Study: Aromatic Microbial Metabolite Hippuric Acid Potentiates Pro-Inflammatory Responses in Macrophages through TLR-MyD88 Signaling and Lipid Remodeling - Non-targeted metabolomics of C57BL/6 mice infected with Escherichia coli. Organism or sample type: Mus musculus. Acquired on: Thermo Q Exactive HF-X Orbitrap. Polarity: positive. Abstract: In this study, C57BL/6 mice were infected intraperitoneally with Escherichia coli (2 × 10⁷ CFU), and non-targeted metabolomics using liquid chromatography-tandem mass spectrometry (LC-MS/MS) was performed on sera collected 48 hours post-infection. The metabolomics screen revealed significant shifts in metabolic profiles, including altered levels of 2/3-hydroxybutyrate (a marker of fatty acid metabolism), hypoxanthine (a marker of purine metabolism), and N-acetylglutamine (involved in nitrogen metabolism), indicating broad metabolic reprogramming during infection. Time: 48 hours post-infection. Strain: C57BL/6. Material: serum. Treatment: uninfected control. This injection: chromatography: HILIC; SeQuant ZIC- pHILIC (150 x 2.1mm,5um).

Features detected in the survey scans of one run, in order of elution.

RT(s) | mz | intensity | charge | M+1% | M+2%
503 | 204.1234 | 1.5e6 | - | - | -
503 | 301.0751 | 1.2e6 | - | - | -
503 | 166.0867 | 9.2e5 | - | - | -
503 | 263.0742 | 5.9e5 | - | - | -
503 | 505.2260 | 4.7e5 | - | - | -
504 | 383.1166 | 3.6e6 | 1 | 12 | -
504 | 219.0271 | 1.5e6 | 1 | 10 | -
504 | 307.0268 | 1.4e6 | - | - | -
504 | 212.0898 | 1.4e6 | - | - | -
504 | 385.1294 | 6.6e5 | - | - | -
504 | 233.1138 | 6.4e5 | - | - | -
504 | 306.0304 | 3.3e5 | - | - | -
505 | 290.1351 | 4.4e6 | 1 | 11 | -
505 | 391.1024 | 3.9e6 | 1 | 14 | -
505 | 244.0797 | 3.2e6 | - | - | -
505 | 385.1506 | 2.4e6 | 1 | 12 | 50
505 | 176.9717 | 1.1e6 | - | - | -
505 | 418.1938 | 7.4e5 | 1 | 22 | -
505 | 99.0443 | 4.9e5 | - | - | -
505 | 198.0921 | 4.9e5 | - | - | -
505 | 333.0992 | 4.4e5 | - | - | -
505 | 368.1364 | 4.0e5 | - | - | -
505 | 252.1446 | 3.8e5 | - | - | -
505 | 315.0887 | 3.7e5 | - | - | -
505 | 50.7625 | 3.4e5 | - | - | -
506 | 122.0815 | 7.4e6 | - | - | -
506 | 194.0851 | 6.8e6 | - | - | -
506 | 127.0393 | 2.5e6 | 1 | 6 | -
506 | 390.1060 | 1.0e6 | - | - | -
506 | 212.1003 | 9.0e5 | - | - | -
506 | 444.1525 | 8.0e5 | - | - | -
506 | 315.1589 | 6.1e5 | - | - | -
506 | 449.1080 | 5.0e5 | - | - | -
506 | 282.0875 | 4.2e5 | - | - | -
507 | 85.0287 | 6.1e6 | 1 | 5 | -
507 | 148.0972 | 3.5e6 | 1 | 6 | -
507 | 145.0499 | 3.3e6 | - | - | -
507 | 97.0287 | 2.5e6 | 1 | 6 | -
507 | 597.7865 | 1.4e6 | 2 | 52 | -
507 | 276.0751 | 1.0e6 | - | - | -
507 | 129.0662 | 6.2e5 | - | - | -
507 | 149.1289 | 3.2e5 | - | - | -
509 | 63.0911 | 4.1e6 | - | - | -
509 | 168.0772 | 3.9e6 | - | - | -
509 | 383.2043 | 2.6e6 | 1 | 14 | -
509 | 304.1508 | 2.5e6 | 1 | 11 | -
509 | 276.1923 | 1.3e6 | 1 | 17 | -
509 | 109.0287 | 1.2e6 | - | - | -
509 | 314.0715 | 9.2e5 | - | - | -
509 | 283.0422 | 5.9e5 | - | - | -
509 | 494.1352 | 4.6e5 | - | - | -
509 | 84.0810 | 3.8e5 | - | - | -
509 | 212.0703 | 3.7e5 | - | - | -
509 | 407.0762 | 3.5e5 | - | - | -
509 | 476.1247 | 3.3e5 | - | - | -
510 | 203.1395 | 6.3e6 | 1 | 8 | -
510 | 241.1300 | 4.6e6 | - | - | -
510 | 56.0498 | 1.5e6 | - | - | -
510 | 239.1065 | 3.3e5 | - | - | -
510 | 138.5999 | 3.2e5 | - | - | -
511 | 134.0815 | 6.6e6 | 1 | 5 | -
511 | 195.1233 | 2.8e6 | 1 | 10 | -
511 | 523.0490 | 7.2e5 | - | - | -
511 | 146.0815 | 6.1e5 | - | - | -
511 | 247.1295 | 5.1e5 | - | - | -
511 | 398.0340 | 3.7e5 | - | - | -
512 | 300.1294 | 5.0e6 | - | - | -
512 | 308.1152 | 5.8e5 | - | - | -
512 | 546.1844 | 4.1e5 | - | - | -
512 | 487.1828 | 3.6e5 | - | - | -
513 | 56.0499 | 2.0e6 | - | - | -
513 | 78.0674 | 1.2e6 | - | - | -
513 | 205.1188 | 8.7e5 | - | - | -
513 | 351.1590 | 6.7e5 | - | - | -
513 | 161.0925 | 6.4e5 | - | - | -
513 | 187.1083 | 3.6e5 | - | - | -
513 | 174.1606 | 3.4e5 | - | - | -
513 | 212.1212 | 3.1e5 | - | - | -
514 | 107.0657 | 3.4e6 | - | - | -
514 | 121.0628 | 1.6e6 | - | - | -
514 | 84.0447 | 1.6e6 | - | - | -
514 | 248.0958 | 6.8e5 | - | - | -
514 | 158.1180 | 5.0e5 | - | - | -
514 | 620.1252 | 4.1e5 | - | - | -
515 | 258.1013 | 7.0e6 | - | - | -
515 | 245.0808 | 4.9e6 | 1 | 9 | -
515 | 488.1788 | 1.9e6 | - | - | -
515 | 495.1103 | 8.3e5 | - | - | -
515 | 688.5889 | 6.9e5 | - | - | -
515 | 98.0603 | 4.5e5 | - | - | -
516 | 127.0217 | 3.3e6 | - | - | -
516 | 258.0990 | 2.6e6 | - | - | -
516 | 108.0117 | 1.9e6 | - | - | -
516 | 127.0194 | 1.5e6 | - | - | -
516 | 258.0947 | 1.4e6 | - | - | -
516 | 124.0730 | 1.1e6 | - | - | -
516 | 86.0965 | 8.4e5 | - | - | -
516 | 301.1327 | 6.5e5 | - | - | -
516 | 206.1029 | 6.5e5 | - | - | -
516 | 188.1035 | 6.5e5 | - | - | -
516 | 280.1630 | 5.5e5 | - | - | -
516 | 62.7583 | 4.2e5 | - | - | -
516 | 128.0709 | 4.0e5 | - | - | -
518 | 126.0246 | 5.0e6 | 1 | 11 | 46
518 | 191.1031 | 3.6e6 | - | - | -
518 | 126.0198 | 3.4e6 | - | - | -
518 | 376.0518 | 2.6e6 | - | - | -
518 | 148.0042 | 1.9e6 | - | - | -
518 | 126.0102 | 1.0e6 | - | - | -
518 | 58.0653 | 6.4e5 | - | - | -
518 | 302.1352 | 6.1e5 | - | - | -
518 | 62.7587 | 4.1e5 | - | - | -
519 | 167.0489 | 5.0e6 | - | - | -
519 | 145.0447 | 9.6e5 | - | - | -
519 | 393.0783 | 6.8e5 | - | - | -
519 | 518.0933 | 5.1e5 | - | - | -
519 | 166.0630 | 3.5e5 | - | - | -
520 | 446.1599 | 6.7e6 | 1 | 16 | -
520 | 259.1079 | 4.4e6 | - | - | -
520 | 125.0002 | 4.0e6 | - | - | -
520 | 501.0668 | 2.8e6 | - | - | -
520 | 445.1637 | 1.9e6 | - | - | -
520 | 98.9845 | 1.7e6 | - | - | -
520 | 336.0878 | 1.4e6 | - | - | -
520 | 64.7774 | 1.4e6 | - | - | -
520 | 284.1070 | 1.4e6 | - | - | -
520 | 64.7779 | 1.1e6 | - | - | -
520 | 58.0647 | 7.6e5 | - | - | -
520 | 259.3205 | 7.3e5 | - | - | -
520 | 240.0999 | 7.1e5 | - | - | -
520 | 503.0625 | 4.9e5 | - | - | -
521 | 174.0878 | 3.3e6 | - | - | -
521 | 626.0817 | 2.3e6 | 1 | 17 | 22
521 | 133.0737 | 2.2e6 | - | - | -
521 | 280.0926 | 2.2e6 | - | - | -
521 | 105.1107 | 1.5e6 | - | - | -
521 | 256.9092 | 9.0e5 | - | - | -
521 | 361.0878 | 8.7e5 | - | - | -
521 | 292.1566 | 4.9e5 | - | - | -
521 | 469.1984 | 4.3e5 | - | - | -
521 | 119.0859 | 3.3e5 | - | - | -
522 | 362.0842 | 1.9e6 | - | - | -
522 | 233.1138 | 9.4e5 | - | - | -
522 | 59.0725 | 3.3e5 | - | - | -
523 | 219.1344 | 7.0e5 | - | - | -
523 | 163.0605 | 6.5e5 | - | - | -
523 | 200.1018 | 5.1e5 | - | - | -
524 | 127.0329 | 1.4e6 | - | - | -
524 | 389.1802 | 8.2e5 | - | - | -
524 | 314.0715 | 6.8e5 | - | - | -
525 | 114.0553 | 1.6e6 | - | - | -
526 | 204.0870 | 7.8e5 | - | - | -
526 | 57.5232 | 6.4e5 | - | - | -
526 | 72.0553 | 6.0e5 | - | - | -
526 | 361.1657 | 4.0e5 | - | - | -
528 | 132.0846 | 6.3e6 | - | - | -
528 | 457.1719 | 1.0e6 | - | - | -
529 | 215.0700 | 4.4e6 | - | - | -
529 | 132.5194 | 3.4e6 | - | - | -
529 | 131.6368 | 3.0e6 | - | - | -
529 | 90.0620 | 8.7e5 | - | - | -
530 | 87.0790 | 2.0e6 | - | - | -
530 | 90.0569 | 1.6e6 | - | - | -
530 | 244.0796 | 1.0e6 | - | - | -
530 | 131.6353 | 8.8e5 | - | - | -
530 | 131.0819 | 8.3e5 | - | - | -
531 | 72.0556 | 1.3e6 | - | - | -
531 | 57.0448 | 6.9e5 | - | - | -
531 | 87.0555 | 6.5e5 | - | - | -
531 | 327.0086 | 5.9e5 | - | - | -
532 | 458.1680 | 3.4e6 | 1 | 14 | -
532 | 115.0505 | 1.5e6 | - | - | -
532 | 374.0926 | 1.2e6 | - | - | -
532 | 345.0785 | 1.0e6 | - | - | -
533 | 311.1243 | 5.6e6 | 1 | 18 | -
533 | 307.0266 | 2.1e6 | - | - | -
533 | 343.1650 | 1.5e6 | - | - | -
533 | 219.0270 | 9.7e5 | - | - | -
533 | 182.0817 | 6.2e5 | - | - | -
533 | 306.0302 | 3.9e5 | - | - | -
534 | 130.0501 | 5.2e6 | - | - | -
534 | 391.1023 | 3.8e6 | 1 | 16 | -
534 | 383.1164 | 2.8e6 | - | - | -
534 | 261.1450 | 1.4e6 | - | - | -
534 | 116.0710 | 1.3e6 | - | - | -
534 | 390.1058 | 1.1e6 | - | - | -
534 | 238.0926 | 8.1e5 | - | - | -
534 | 298.0765 | 5.4e5 | - | - | -
534 | 276.1232 | 5.3e5 | - | - | -
534 | 251.0471 | 3.1e5 | - | - | -
535 | 234.0775 | 1.8e6 | - | - | -
535 | 281.0304 | 9.6e5 | - | - | -
535 | 112.0232 | 8.2e5 | - | - | -
537 | 148.0800 | 6.5e6 | - | - | -
537 | 191.1031 | 3.0e6 | - | - | -
537 | 112.0872 | 6.3e5 | - | - | -
537 | 168.0328 | 4.3e5 | - | - | -
537 | 64.0161 | 4.1e5 | - | - | -
538 | 189.1239 | 5.4e6 | - | - | -
538 | 217.1301 | 2.8e6 | - | - | -
